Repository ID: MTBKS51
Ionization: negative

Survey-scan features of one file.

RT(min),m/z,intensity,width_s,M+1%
2.30,1156.106,1.2e2,4,45
2.31,895.980,1.3e2,6,88
2.31,1177.079,1.2e2,5,-
2.31,1170.080,1.0e2,5,-
2.32,798.010,1.3e3,6,31
2.32,783.054,5.9e2,7,28
2.32,769.062,4.9e2,6,29
2.32,1282.226,4.6e2,2,42
2.32,767.079,3.8e2,7,-
2.32,718.051,2.2e2,4,-
2.33,909.169,3.9e2,3,39
2.33,248.852,9.5e1,4,-
2.33,536.117,1.1e2,4,-
2.34,1069.226,1.8e2,2,-
2.35,470.967,1.9e2,5,-
2.38,418.088,5.9e2,3,19
2.39,466.074,7.0e2,3,-
2.40,464.067,2.9e3,2,-
2.40,465.079,7.3e2,3,-
2.41,224.057,4.9e2,2,-
2.41,163.043,1.4e2,3,-
2.43,208.065,2.2e2,3,-
2.44,341.094,3.9e2,4,19
2.44,534.102,1.4e2,3,-
2.47,303.075,2.6e2,4,-
2.52,450.061,1.3e2,4,28
2.53,373.050,1.4e2,7,-
2.58,813.076,9.6e2,4,28
2.58,487.992,1.7e2,4,-
2.58,479.049,9.8e1,4,-
2.59,407.037,3.0e3,4,-
2.59,408.026,3.0e3,4,-
2.59,406.509,2.3e3,2,-
2.59,406.335,1.1e3,3,-
2.59,865.986,7.7e2,4,-
2.59,1274.039,5.6e2,3,66
2.59,1273.036,3.8e2,3,-
2.59,409.050,3.4e2,3,-
2.59,837.041,3.0e2,3,32
2.59,835.058,2.9e2,3,31
2.59,867.987,2.6e2,3,53
2.59,463.059,2.4e2,4,-
2.59,259.017,1.6e2,3,-
2.59,733.111,1.6e2,4,-
2.59,786.028,1.5e2,4,-
2.59,407.317,1.4e2,2,-
2.59,486.997,1.3e2,2,-
2.59,853.028,1.1e2,5,-
2.59,408.308,1.0e2,4,-
2.59,1244.080,9.6e1,3,45
2.59,274.995,9.6e1,3,-
2.59,534.104,9.5e1,3,-
2.60,851.029,2.8e2,4,-
2.60,422.032,6.4e2,6,-
2.60,504.956,2.3e2,4,27
2.60,424.035,1.4e2,5,-
2.66,415.003,1.4e2,4,-
2.66,382.106,1.3e2,2,-
2.66,684.067,6.6e2,3,56
2.66,631.156,2.2e2,3,-
2.66,413.994,1.9e2,4,-
2.66,655.115,1.5e2,3,-
2.67,316.080,7.1e2,3,28
2.67,153.022,1.0e2,3,-
2.67,459.998,1.0e2,4,-
2.68,374.060,6.9e2,3,18
2.68,588.044,1.9e2,3,44
2.68,415.000,1.7e2,4,-
2.70,450.061,3.4e2,3,21
2.71,466.055,1.6e2,4,19
2.77,138.057,1.3e2,4,-
2.81,504.088,1.3e2,3,-
2.82,404.008,1.6e2,4,-
2.82,495.077,9.4e1,3,-
2.87,480.086,2.7e3,4,-
2.87,478.613,5.3e2,2,-
2.87,481.102,4.1e2,4,-
2.87,1010.103,3.2e2,3,-
2.87,482.093,2.4e2,3,27
2.87,1012.107,1.1e2,3,-
2.88,414.093,4.2e2,3,17
2.88,577.010,3.7e2,4,25
2.88,315.076,2.6e2,4,12
2.93,385.121,1.0e2,4,-
2.95,432.102,1.9e2,4,-
2.97,727.198,2.7e2,3,-
2.97,513.178,9.5e1,5,32
2.99,387.064,1.3e3,3,-
2.99,388.061,9.4e2,3,-
2.99,386.536,1.1e2,3,-
3.13,865.074,9.9e1,3,-
3.14,422.050,1.9e3,4,14
3.14,421.057,1.9e3,4,-
3.14,420.540,4.9e2,3,-
3.14,420.668,2.9e2,2,-
3.14,518.970,2.8e2,3,-
3.14,894.022,2.7e2,2,-
3.14,841.105,1.7e2,2,45
3.14,500.010,1.4e2,2,-
3.14,879.066,1.1e2,3,-
3.15,436.045,8.8e2,5,19
3.15,508.104,5.7e2,3,25
3.15,797.103,1.7e2,2,-
3.16,323.134,1.1e3,3,-
3.16,700.188,1.1e2,2,-
3.17,324.144,2.2e2,2,-
3.21,494.086,1.2e2,2,-
3.21,285.064,3.1e2,3,-
3.22,161.084,9.5e1,3,-
3.24,137.023,1.5e2,2,-
3.30,388.081,1.8e2,3,-
3.31,551.179,4.1e2,3,38
3.31,343.070,1.7e2,4,-
3.34,190.054,1.2e2,7,-
3.36,549.259,1.3e2,2,-
3.37,591.029,3.9e2,4,35
3.38,1038.132,7.9e2,3,42
3.38,1009.189,2.6e2,3,-
3.38,1007.210,2.5e2,2,43
3.38,1041.142,2.0e2,3,-
3.38,1023.182,1.6e2,4,46
3.38,1030.283,1.5e2,3,38
3.38,1011.179,1.1e2,3,-
3.39,492.792,4.4e3,3,-
3.39,985.220,3.5e3,2,39
3.39,428.107,1.2e3,4,-
3.39,496.121,3.6e2,3,-
3.39,1531.257,3.5e2,3,136
3.39,1478.342,1.8e2,2,-
3.39,1536.258,1.5e2,2,-
3.39,493.505,1.2e2,3,-
3.39,494.611,1.1e2,3,-
3.39,905.262,1.1e2,2,-
3.40,572.068,9.1e2,3,23
3.40,1979.318,9.4e1,3,-
3.41,940.170,1.7e3,3,43
3.41,860.215,3.6e2,2,39
3.41,1486.204,1.8e2,2,128
3.41,962.153,1.2e2,3,50
3.41,290.990,1.1e2,3,-
3.42,447.559,1.2e3,3,-
3.42,388.074,1.1e3,3,18
3.42,447.694,1.0e3,3,-
3.42,993.085,3.8e2,3,36
3.42,527.019,2.1e2,3,24
3.42,1442.162,1.5e2,3,80
3.42,964.139,1.4e2,4,-
3.42,449.043,2.0e3,2,-
3.42,450.061,4.1e2,5,-
3.42,815.164,3.7e2,3,-
3.42,895.123,3.6e2,3,-
3.42,479.053,3.3e2,4,27
3.42,463.059,1.4e2,3,-
3.42,917.104,1.3e2,3,-
3.42,817.171,1.0e2,2,-
3.42,949.036,1.0e2,3,-
3.43,878.207,1.5e2,4,41
3.43,800.056,1.0e2,2,-
3.44,137.025,3.8e2,3,-
3.44,299.081,1.5e2,2,-
3.44,545.976,1.4e2,3,-
3.45,223.064,4.2e2,3,13
3.45,451.057,3.4e2,6,-
3.45,385.117,1.8e2,4,-
3.48,901.269,2.9e2,3,43
3.53,388.077,7.5e2,3,16
3.54,247.066,1.1e2,3,-
3.55,277.122,1.3e2,3,-
3.55,624.145,1.1e2,3,-
3.57,755.207,1.9e2,3,-
3.69,521.204,1.3e2,3,-
3.69,683.260,1.1e2,3,-
3.70,247.066,1.5e2,5,19
3.70,247.062,1.3e2,3,23
3.71,508.100,4.7e2,4,23
3.73,351.122,1.7e2,3,-
3.75,771.202,4.0e2,3,38
3.75,838.141,4.0e2,3,-
3.75,839.140,3.4e2,3,34
3.75,742.230,2.4e2,4,-
3.75,837.178,2.3e2,3,-
3.75,1133.321,1.1e2,3,47
3.75,792.123,1.5e2,2,64
3.75,802.210,1.2e2,2,-
3.75,857.149,9.4e1,3,50
3.76,739.206,6.8e3,4,43
3.76,1085.310,3.1e2,3,57
3.81,436.064,1.1e3,3,20
3.81,532.983,1.7e2,2,-
3.81,435.072,1.2e3,3,-
3.81,450.060,9.6e2,4,20
3.82,422.052,2.8e3,2,-
3.82,423.069,7.0e2,3,-
3.82,424.065,4.9e2,3,20
3.83,820.185,1.8e2,2,-
3.83,396.177,1.1e2,2,-
3.83,822.174,1.1e2,4,-
3.84,385.094,4.9e3,3,-
3.84,824.150,1.0e3,4,52
3.84,387.129,5.5e2,4,21
3.84,870.167,1.4e2,3,-
3.84,483.087,1.2e2,4,-
3.84,809.197,9.8e1,3,-
3.85,386.116,2.3e3,4,-
3.85,205.047,1.6e3,3,-
3.85,223.059,1.6e3,2,-
3.85,771.237,1.2e3,2,37
3.85,1210.279,9.2e2,3,92
3.85,247.063,8.2e2,5,-
3.85,871.165,5.6e2,3,42
3.85,385.588,5.4e2,2,-
3.85,190.027,4.4e2,3,-
3.85,206.059,3.7e2,4,-
3.85,265.076,3.5e2,3,17
3.85,385.709,2.9e2,2,-
3.85,1596.402,2.9e2,3,78
3.85,325.097,2.8e2,4,-
3.85,224.069,2.7e2,3,-
3.85,164.051,2.7e2,4,12
3.85,769.224,2.6e2,3,42
3.85,385.418,2.3e2,2,-
3.85,248.071,1.7e2,3,-
3.85,795.195,1.6e2,3,36
3.85,295.086,1.5e2,3,-
3.85,473.093,1.1e2,4,-
3.85,1181.328,1.1e2,3,59
3.85,875.160,1.1e2,3,-
3.85,221.086,1.0e2,4,-
3.86,551.180,3.1e2,4,25
3.86,607.170,1.4e2,4,-
3.86,531.045,2.7e2,5,29
3.87,530.041,4.4e2,5,-
3.88,468.155,1.9e2,2,-
3.88,477.192,1.2e2,3,-
3.91,232.076,2.4e2,3,-
3.91,233.074,1.4e2,4,-
3.92,433.210,1.7e2,5,-
3.92,511.064,1.1e2,4,-
3.93,477.588,6.3e2,3,-
3.93,955.137,4.8e2,3,29
3.93,477.724,4.5e2,2,-
3.93,1008.054,3.6e2,3,47
3.93,477.397,3.4e2,3,-
3.93,557.023,1.7e2,3,-
3.94,478.054,3.0e3,2,-
3.94,479.063,2.3e3,4,-
3.94,509.059,4.9e2,4,-
3.94,875.180,3.6e2,2,44
3.94,873.169,3.6e2,4,48
3.94,480.077,3.5e2,3,-
3.94,575.985,3.2e2,4,-
3.94,861.177,2.0e2,4,49
3.94,525.056,1.4e2,5,-
3.94,576.996,1.1e2,3,-
3.95,493.062,3.0e2,4,-
3.96,506.125,5.0e2,3,29
3.96,481.065,4.6e2,6,26
3.96,1029.256,1.9e2,3,54
3.97,389.127,2.5e2,3,-
3.97,551.184,1.6e2,4,-
3.98,223.064,4.7e2,4,16
3.98,824.155,2.6e2,3,81
3.98,484.038,2.5e2,3,38
3.98,247.066,2.0e2,3,-
3.98,853.179,2.0e2,3,-
3.98,1233.283,1.8e2,2,-
3.98,854.148,1.2e2,3,-
3.98,577.159,9.8e1,2,-
3.99,755.205,4.6e3,3,35
3.99,385.108,2.0e3,2,-
3.99,386.121,5.4e2,3,24
3.99,609.150,1.7e2,3,30
3.99,722.116,9.5e1,3,-
4.00,681.242,5.5e2,3,29
4.00,519.190,5.2e2,4,26
4.00,205.053,4.0e2,5,20
4.00,190.027,9.7e1,4,-
4.01,357.140,1.2e2,4,-
4.02,797.324,1.3e2,3,-
4.03,433.210,5.6e2,3,-
4.03,431.195,3.9e2,3,23
4.03,486.124,1.1e2,3,-
4.04,389.127,2.4e2,3,-
4.05,369.083,1.2e3,4,23
4.05,975.371,9.5e1,4,45
4.12,533.163,1.8e2,4,43
4.15,648.163,1.5e2,4,62
4.16,1341.350,1.4e2,5,82
4.18,369.085,5.8e2,3,18
4.19,460.133,2.3e2,4,23
4.20,513.213,3.8e2,4,30
4.20,402.093,2.5e2,3,-
4.23,438.183,1.2e2,4,-
4.27,593.151,1.7e3,2,31
4.28,322.096,4.2e2,3,24
4.28,697.151,9.7e1,3,-
4.29,402.087,1.7e3,3,-
4.29,403.098,3.8e2,4,-
4.29,404.093,2.9e2,3,20
4.30,420.041,2.0e2,4,31
4.30,235.121,1.4e2,3,-
4.35,436.077,3.2e2,3,18
4.35,513.211,1.3e2,4,33
4.37,753.230,2.8e2,4,39
4.39,385.189,1.2e2,3,32
4.40,475.178,1.8e2,3,-
4.40,494.089,1.7e2,3,20
4.41,478.090,1.2e2,5,29
4.42,402.092,8.3e2,3,16
4.42,403.095,1.5e2,3,-
4.47,797.328,1.8e2,3,44
4.48,813.319,1.4e2,4,48
4.52,575.984,1.4e2,4,-
4.53,477.056,3.4e3,3,-
4.53,478.069,1.0e3,3,-
4.53,446.047,9.9e2,4,-
4.53,480.071,7.8e2,3,27
4.53,447.055,7.3e2,4,-
4.53,479.067,6.8e2,4,-
4.53,481.068,1.9e2,4,-
4.53,979.072,9.9e1,2,-
4.53,509.056,9.6e1,4,-
4.54,449.082,1.4e3,4,-
4.54,450.074,1.4e3,4,-
4.54,451.083,2.7e2,4,43
4.54,547.001,2.0e2,4,-
4.55,464.074,1.1e3,5,20
4.57,431.195,2.2e2,4,26
4.61,676.076,2.4e2,4,-
4.62,578.163,1.3e3,3,26
4.62,677.081,2.2e2,3,-
4.67,565.194,3.9e2,3,-
4.69,521.204,2.0e2,3,-
4.70,329.145,1.4e2,5,-
4.72,781.296,1.8e2,4,47
4.79,533.172,1.7e2,4,-
4.80,341.125,3.9e2,4,-
4.81,389.131,1.1e2,5,-
4.89,483.998,3.2e2,6,18
4.89,422.002,9.5e1,5,-
4.90,728.075,1.4e2,4,-
4.90,732.063,3.0e3,4,62
4.90,223.043,2.4e3,2,-
4.90,339.075,1.5e3,4,20
4.90,164.045,9.4e2,5,-
4.90,223.420,7.4e2,3,-
4.90,703.114,7.0e2,5,32
4.90,439.001,5.3e2,5,30
4.90,179.073,4.5e2,5,-
4.90,223.290,3.9e2,2,-
4.90,737.073,1.6e2,4,38
4.90,728.067,1.6e2,5,64
4.90,807.311,1.5e2,3,40
4.90,1071.132,1.3e2,4,-
4.90,800.111,1.1e2,3,-
4.90,665.140,9.5e1,4,-
4.91,677.135,3.4e3,4,34
4.91,224.068,8.7e2,5,-
4.91,133.016,8.0e2,4,-
4.91,208.039,5.2e2,4,-
4.91,730.056,4.9e2,8,-
4.91,223.518,3.9e2,3,-
4.91,701.131,3.7e2,4,-
4.91,115.005,3.6e2,4,7
4.91,222.057,2.5e2,4,-
4.91,401.129,1.9e2,4,28
4.91,149.026,1.9e2,5,13
4.91,1073.156,1.9e2,5,60
4.91,702.123,1.7e2,5,-
4.91,165.056,1.6e2,5,-
4.91,561.129,1.5e2,5,43
4.91,711.147,1.4e2,4,-
4.91,649.180,1.2e2,4,-
4.91,445.115,1.2e2,4,-
4.91,1072.149,1.1e2,4,-
4.91,338.067,1.0e2,4,-
4.91,239.061,1.0e2,5,-
4.92,427.106,5.6e2,6,27
4.92,731.060,4.8e2,5,-
4.92,517.141,2.5e2,4,34
4.92,445.120,1.3e2,5,-
4.92,1070.142,1.2e2,4,-
4.94,456.002,1.2e2,4,29
4.97,492.067,6.1e2,4,26
4.98,339.079,2.4e2,4,-
4.98,533.173,1.2e2,4,-
5.00,819.242,9.8e1,5,-
5.04,494.080,9.9e2,4,24
5.07,357.139,2.4e2,4,24
5.07,519.186,1.4e2,4,-
5.13,416.107,9.9e2,4,24
5.19,450.093,3.3e2,4,29
5.28,416.109,1.7e2,4,22
5.28,533.030,1.2e2,5,-
5.29,462.050,4.7e3,3,-
5.29,464.079,3.7e3,4,-
5.29,463.076,3.4e3,2,-
5.29,462.417,1.5e3,4,-
5.29,925.198,8.2e2,3,38
5.29,978.114,7.3e2,4,44
